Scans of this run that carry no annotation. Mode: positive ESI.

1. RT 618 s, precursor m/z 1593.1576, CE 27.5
strong (>30%): 184.0740
medium (5-30%): 146.9816 185.0769 198.0894 623.5066 624.5063 625.5125 806.5627 807.5762
weak (<5%): 124.9999 182.3753 458.2248

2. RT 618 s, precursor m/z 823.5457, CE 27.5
strong (>30%): 184.0740
medium (5-30%): 86.0968 162.9562 185.0776
weak (<5%): 91.9485 91.9548

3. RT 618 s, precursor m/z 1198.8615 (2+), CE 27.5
strong (>30%): 623.5020 624.5056 747.4937 806.5685
medium (5-30%): 313.2714 408.5302 491.2592 601.5211 649.5211 737.5333 748.4978 807.5768 973.1418 1292.5156 1305.1470 1350.7936 1415.4321 1855.4747

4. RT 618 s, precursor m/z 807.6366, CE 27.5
strong (>30%): 86.0967 146.9822 184.0739 624.5064
medium (5-30%): 87.1002 91.9532 313.2746 314.2769 602.5241 623.5052 748.5000
weak (<5%): 57.0704 71.0856 95.0861 109.1016 147.9857 185.0776 492.2566

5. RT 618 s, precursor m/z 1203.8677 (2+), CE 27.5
strong (>30%): 623.5020 624.5094 731.5007 747.5031 757.5194 806.5746
medium (5-30%): 180.8222 184.0738 204.9804 335.4289 487.2238 633.5288 816.5836 1506.4845

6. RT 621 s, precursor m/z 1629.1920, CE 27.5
strong (>30%): 184.0740
medium (5-30%): 146.9822 611.5041 623.5059 673.5156 674.5225
weak (<5%): 185.0770 198.0892 458.9456 624.5056 735.5033 747.4961 797.5087 856.5966 1039.1849 1256.3479 1390.5472

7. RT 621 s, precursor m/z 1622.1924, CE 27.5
strong (>30%): 184.0740
medium (5-30%): 146.9821 185.0774 186.0778 673.5222
weak (<5%): 124.9995 198.0907 424.8378 525.5176 623.5063 674.5283 797.5287

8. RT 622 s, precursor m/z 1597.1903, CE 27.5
strong (>30%): 184.0741
medium (5-30%): 146.9818 185.0761 198.7768 439.4246 618.5349 623.5035 1117.4957 1181.2238 1399.9900 1520.3915
weak (<5%): 138.8453 144.7637 195.4448 257.5518

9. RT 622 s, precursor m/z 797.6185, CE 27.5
strong (>30%): 184.0740
medium (5-30%): 91.9521 185.0775 186.0787
weak (<5%): 86.0966 146.9822

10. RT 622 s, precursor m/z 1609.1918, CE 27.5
strong (>30%): 184.0739
medium (5-30%): 145.3748 146.9818 160.9545 185.0771 186.0780 261.7746 380.9498 506.9785 610.2045 623.5037 673.5254 797.5208 892.9902 904.8748 1169.4849 1345.4086
weak (<5%): 133.4227

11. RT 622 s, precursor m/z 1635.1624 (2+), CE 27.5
strong (>30%): 623.5049 673.5153 674.5257 747.4943 797.5171 798.5177 806.5725 856.5844 857.5840
medium (5-30%): 327.6523 409.5766 624.5028 651.5309 1700.3811 2099.8772

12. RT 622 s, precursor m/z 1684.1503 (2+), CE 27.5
strong (>30%): 623.5048 649.5145 673.5186 674.5284 797.5109 798.5255 806.5744 832.5889 856.5938
medium (5-30%): 302.2604 457.5851 557.0165 597.8369 831.1583 1233.1869 1451.4144 1633.6426 2638.3364

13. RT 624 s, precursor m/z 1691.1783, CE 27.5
strong (>30%): 673.5187 674.5229 797.5122
medium (5-30%): 146.9822 651.5364 652.5407 798.5156 856.5867 857.5848
weak (<5%): 198.0892 513.2413

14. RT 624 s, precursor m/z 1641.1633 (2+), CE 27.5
strong (>30%): 623.5026 673.5182 674.5218 747.4987 797.5112 798.5147 806.5715 856.5849 857.5918
medium (5-30%): 573.4908 601.5268 624.5070 651.5386 652.5428 748.5057 807.5711
weak (<5%): 649.5199 675.5277

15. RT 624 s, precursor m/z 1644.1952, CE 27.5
strong (>30%): 184.0739
weak (<5%): 125.0004 185.0777

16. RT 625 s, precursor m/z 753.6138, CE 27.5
strong (>30%): 184.0740 570.5241
medium (5-30%): 86.0967 146.9823 694.5168

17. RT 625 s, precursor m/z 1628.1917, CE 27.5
strong (>30%): 184.0739
medium (5-30%): 146.9823 611.5066 673.5176 674.5250 797.5165 856.5746
weak (<5%): 158.8285 182.7808 185.0764 198.0897 220.4126 236.8733 252.2041 257.7090 548.7748 570.5271 765.2458

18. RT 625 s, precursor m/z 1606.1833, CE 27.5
strong (>30%): 184.0740
medium (5-30%): 146.9819 673.5190
weak (<5%): 149.0489 185.0777 258.9852 270.0546 374.4964 456.5024 674.5248 797.5146 961.5587 1243.9124 1349.5376

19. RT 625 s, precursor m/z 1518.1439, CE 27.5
strong (>30%): 184.0740
weak (<5%): 125.0002 146.9821 507.0539 734.5660 784.5820

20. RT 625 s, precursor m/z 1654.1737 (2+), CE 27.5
strong (>30%): 673.5206 674.5209 797.5114 856.5823 857.5916
medium (5-30%): 269.5830 319.4070 623.5038 649.5203 745.8271 773.5200 798.5164 806.5701 832.5915 986.0485 2069.4609 2477.6648

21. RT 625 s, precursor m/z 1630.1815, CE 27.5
strong (>30%): 184.0740
medium (5-30%): 146.9816 185.0769 198.0893 623.5105 673.5095 674.5227 797.5093 798.5149 856.5898
weak (<5%): 581.3920 611.5085 612.5132 649.5258 651.5366 675.5262 857.5901 1576.0081

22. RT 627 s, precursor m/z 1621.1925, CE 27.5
strong (>30%): 184.0740
medium (5-30%): 146.9819 185.0768 673.5228
weak (<5%): 124.9999 148.5087 160.4149 224.9805 310.5157 331.7647 349.4629 412.2926 674.5222

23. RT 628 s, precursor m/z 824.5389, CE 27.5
strong (>30%): 146.9823 184.0740 573.4871 756.5547
medium (5-30%): 86.0967 91.9483 91.9542 185.0785 551.5063 697.4792
weak (<5%): 95.8582 147.8780 203.2375 222.0155 517.7111

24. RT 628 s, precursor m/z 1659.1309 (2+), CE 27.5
strong (>30%): 573.4928 673.5229 674.5261 697.4837 756.5536 797.5143 798.5149 856.5883 857.5945
medium (5-30%): 546.1860 667.5106 698.4779 757.5598 947.2687 1058.0209 2029.5546 2477.5005

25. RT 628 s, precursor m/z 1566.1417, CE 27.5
strong (>30%): 146.9822 184.0739
medium (5-30%): 198.0893 551.5042 573.4919 577.5197 599.5038 623.5071 649.5127 673.5211 697.4835 723.4944 747.5034 756.5643 773.5117 782.5732
weak (<5%): 832.5850 984.9699

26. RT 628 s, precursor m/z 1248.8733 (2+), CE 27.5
strong (>30%): 623.5027 673.5193 674.5234 797.5189 856.5873
medium (5-30%): 186.8777 245.2725 256.6543 279.8084 306.5755 330.0848 599.4013 798.5164 1260.4619 1635.1003

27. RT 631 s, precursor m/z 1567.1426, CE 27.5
strong (>30%): 146.9823 184.0740 599.5032 673.5172 723.4951 782.5632
medium (5-30%): 198.0886 573.4895 577.5251 600.5051 623.5040 624.5070 649.5269 674.5239 697.4812 724.4979 756.5606 783.5760

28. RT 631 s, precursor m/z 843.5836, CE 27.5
strong (>30%): 86.0963 91.9511 146.9825
medium (5-30%): 59.0467 144.9707 172.0423 184.0743 323.1440 616.9410 785.4155

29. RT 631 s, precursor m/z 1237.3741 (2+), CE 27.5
strong (>30%): 599.5037 673.5175 674.5229 797.5119 798.5134 856.5851 857.5892
medium (5-30%): 402.6866 600.5063 651.5410 675.5323 723.4999 724.4998 782.5728 783.5764 1741.0582 2071.8455 2285.4900

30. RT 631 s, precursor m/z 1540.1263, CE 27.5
strong (>30%): 146.9824 184.0741 573.4891 599.4963 623.5040
medium (5-30%): 125.4281 127.4307 142.7930 154.4267 350.4549 597.2077 597.4833 898.9081 1236.3201

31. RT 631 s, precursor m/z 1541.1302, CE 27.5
strong (>30%): 146.9822 184.0739 599.5068 723.4949 782.5641
medium (5-30%): 125.8482 128.4315 129.2708 198.0891 334.6170 577.5185 597.4846 623.5025 783.5684 918.5781

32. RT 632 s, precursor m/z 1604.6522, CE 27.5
strong (>30%): 146.9819 184.0738 599.5048 673.5247
medium (5-30%): 441.2440 573.4932 577.5204 585.2395 649.5157 674.5258 723.4964 856.5839 888.5864 1053.2167 1130.8546 1391.9215 1396.4753 1555.1527

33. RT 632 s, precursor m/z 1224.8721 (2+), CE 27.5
strong (>30%): 226.3139 599.5019 649.5179 650.5256 673.5207 723.4946 773.5119 782.5647 797.5138 805.5695 832.5823 860.9330

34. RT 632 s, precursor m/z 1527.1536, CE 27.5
strong (>30%): 146.9822 184.0744 707.4981
medium (5-30%): 106.1942 167.0084 219.6700 226.8330 280.3586 403.8923 511.7088 533.4478 599.5040 1276.7618

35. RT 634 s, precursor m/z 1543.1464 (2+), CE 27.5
strong (>30%): 599.5029 600.5061 723.4958 724.4994 782.5696 783.5726
medium (5-30%): 577.5210 578.5240
weak (<5%): 467.2558 784.5766 1543.1567

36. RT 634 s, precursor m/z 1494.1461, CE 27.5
strong (>30%): 184.0740
weak (<5%): 125.0003 760.5884

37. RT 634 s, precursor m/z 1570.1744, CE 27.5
strong (>30%): 184.0739
weak (<5%): 125.0004 146.9820 198.0897 760.5880 810.6052

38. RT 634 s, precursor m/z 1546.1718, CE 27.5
strong (>30%): 184.0740
weak (<5%): 125.0003 146.9823 185.0773 760.5884 786.6048

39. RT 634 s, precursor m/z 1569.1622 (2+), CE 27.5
strong (>30%): 599.5042 600.5076 723.4972 724.5002 782.5693 783.5739 808.5854
medium (5-30%): 577.5234 625.5214 626.5237 673.5242 734.5772 749.5123 750.5160 760.5926 784.5829 809.5844 834.6108

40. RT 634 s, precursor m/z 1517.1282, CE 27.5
strong (>30%): 146.9822 184.0739 573.4863 599.5004
medium (5-30%): 198.0900 386.3402 551.5040 574.4872 577.5160 600.5055 697.4805 698.4783 723.4886 724.5079 756.5511 757.5574 782.5607 783.5690

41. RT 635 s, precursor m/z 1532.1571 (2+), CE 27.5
strong (>30%): 599.5033 723.4954 760.5891 782.5694 783.5711
medium (5-30%): 478.3323 504.3467 505.3513 577.5215 578.5261 600.5043 724.4985 761.5891 784.5748 1151.8641 1152.3773 1521.1630 1532.1542

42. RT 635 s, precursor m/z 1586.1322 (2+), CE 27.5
strong (>30%): 599.4998 723.4984 760.5906 782.5735
medium (5-30%): 296.2028 305.2534 325.8534 335.0685 577.5233 600.5078 724.4946 755.9731 783.5757 958.1118 1083.4636 1837.6056 2516.9451 2933.0742

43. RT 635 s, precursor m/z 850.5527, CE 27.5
strong (>30%): 86.0966 146.9822 599.5032 723.4952
medium (5-30%): 91.9479 91.9543 184.0738 577.5187 782.5732
weak (<5%): 95.0861 185.0761 435.2874 577.7601 736.1000

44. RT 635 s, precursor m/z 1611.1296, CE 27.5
strong (>30%): 146.9823 577.5238 599.5040 600.5063 723.4965 724.5051 782.5690 783.5749
medium (5-30%): 126.9057 129.6359 154.5640 184.0742 262.8188 304.6167 334.5274 506.9831 578.5263 1465.2926

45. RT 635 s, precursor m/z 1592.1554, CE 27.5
strong (>30%): 146.9819 184.0738 577.5213 599.4968 649.5177 723.4940 773.5062 782.5779
medium (5-30%): 147.7540 182.9547 214.2560 219.9171 284.7560 390.6768 504.3405 603.3995 717.4304 783.5848

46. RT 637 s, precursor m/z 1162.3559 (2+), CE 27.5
strong (>30%): 577.5212 599.5030 723.4956 782.5697 783.5733
medium (5-30%): 578.5243 600.5063 724.4994
weak (<5%): 198.0891 467.2510

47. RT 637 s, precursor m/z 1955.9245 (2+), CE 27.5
strong (>30%): 599.5031 723.4956 782.5699
medium (5-30%): 577.5218 600.5065 724.4995 783.5724 1542.1544 1543.1399
weak (<5%): 578.5244 774.6013 775.6062 782.4207 784.5747 1623.3698 3320.5742

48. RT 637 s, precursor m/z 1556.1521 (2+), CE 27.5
strong (>30%): 599.5031 723.4955 782.5701 783.5723
medium (5-30%): 577.5220 578.5243 599.5932 600.5072 603.5369 625.5194 626.5237 724.5025 749.5128 750.5123 783.7006 784.5828 808.5876 809.5924

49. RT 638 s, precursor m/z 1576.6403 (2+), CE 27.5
strong (>30%): 599.5016 723.4980 782.5687
medium (5-30%): 577.5209 600.5119 724.5010 783.5708 933.7708 1081.4282 1295.7675
weak (<5%): 253.1705 262.5522 269.7050 303.2501 456.8339 497.4910 554.6750 969.7509

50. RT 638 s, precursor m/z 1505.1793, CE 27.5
strong (>30%): 184.0739
medium (5-30%): 185.0772
weak (<5%): 125.0007 238.5479 244.1305 349.7549 364.3916 967.8580

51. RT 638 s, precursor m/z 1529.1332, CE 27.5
strong (>30%): 184.0739
medium (5-30%): 146.9823 185.0767 599.4983 723.4961
weak (<5%): 105.4915 118.8367 183.0725 203.9379 328.5876 414.8048 1017.0162

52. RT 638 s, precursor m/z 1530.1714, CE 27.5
strong (>30%): 184.0739
medium (5-30%): 146.9824 577.5187 599.5011 600.5005 723.4893 782.5645
weak (<5%): 110.4080 116.4640 125.0003 185.0776 198.0900 301.8506 551.5012 573.4838 599.4178 697.4747 724.4927

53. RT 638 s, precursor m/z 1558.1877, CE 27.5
strong (>30%): 184.0739
medium (5-30%): 146.9818 162.9560
weak (<5%): 124.9998 185.0776 389.8975 470.5092 507.3241 507.3972 608.5156 724.4899 783.5659 835.9215

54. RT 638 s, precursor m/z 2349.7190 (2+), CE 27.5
strong (>30%): 599.5054 723.5007 782.5682 783.5718
medium (5-30%): 376.4943 381.3312 468.8663 577.5215 578.3677 600.5088 724.5005 784.5764 818.7368 982.1408 1544.1687 1568.1471 1675.5077 3409.5962

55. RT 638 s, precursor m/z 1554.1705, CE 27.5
strong (>30%): 184.0738
medium (5-30%): 146.9820 274.5818 309.0358 319.6139 365.9027 599.5062 782.5651 968.9218
weak (<5%): 123.2369 145.9842

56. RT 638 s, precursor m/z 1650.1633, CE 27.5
strong (>30%): 184.0740
medium (5-30%): 138.9869 143.7007 262.5616 304.2407 435.6656 439.3738 523.0931 538.5454 667.1361 899.0287 1644.7909
weak (<5%): 129.3781 134.4565 154.5374 160.1226 161.9591 168.2294

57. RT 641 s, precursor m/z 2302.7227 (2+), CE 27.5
strong (>30%): 599.5029 723.4962 782.5694
medium (5-30%): 577.5207 600.5062 724.4994 783.5727 1542.1476 1543.1505
weak (<5%): 578.5244 774.6016 784.5769

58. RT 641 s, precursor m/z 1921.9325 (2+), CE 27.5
strong (>30%): 599.5029 723.4961 782.5696 783.5727
medium (5-30%): 577.5207 600.5063 724.4996 1542.1570
weak (<5%): 467.2538 578.5236 774.6038 784.5732 1543.1484

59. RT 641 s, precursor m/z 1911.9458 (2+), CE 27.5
strong (>30%): 599.5033 723.4951 760.5867 782.5696 783.5723
medium (5-30%): 577.5219 600.5055 724.4990 761.5929 774.6044 1520.1652 1521.1403 1542.1573 1543.1511
weak (<5%): 504.3490 578.5281 782.4201 784.5736

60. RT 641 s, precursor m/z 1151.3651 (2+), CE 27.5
strong (>30%): 184.0740
medium (5-30%): 373.0427 467.2612 479.3318 577.5266 599.5052 600.5093 723.4973 748.4023 760.5822 782.5690 783.5674 2302.3425
weak (<5%): 193.5508 224.0454

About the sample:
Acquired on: Thermo Q Exactive Orbitrap
Run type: pooled QC
Sample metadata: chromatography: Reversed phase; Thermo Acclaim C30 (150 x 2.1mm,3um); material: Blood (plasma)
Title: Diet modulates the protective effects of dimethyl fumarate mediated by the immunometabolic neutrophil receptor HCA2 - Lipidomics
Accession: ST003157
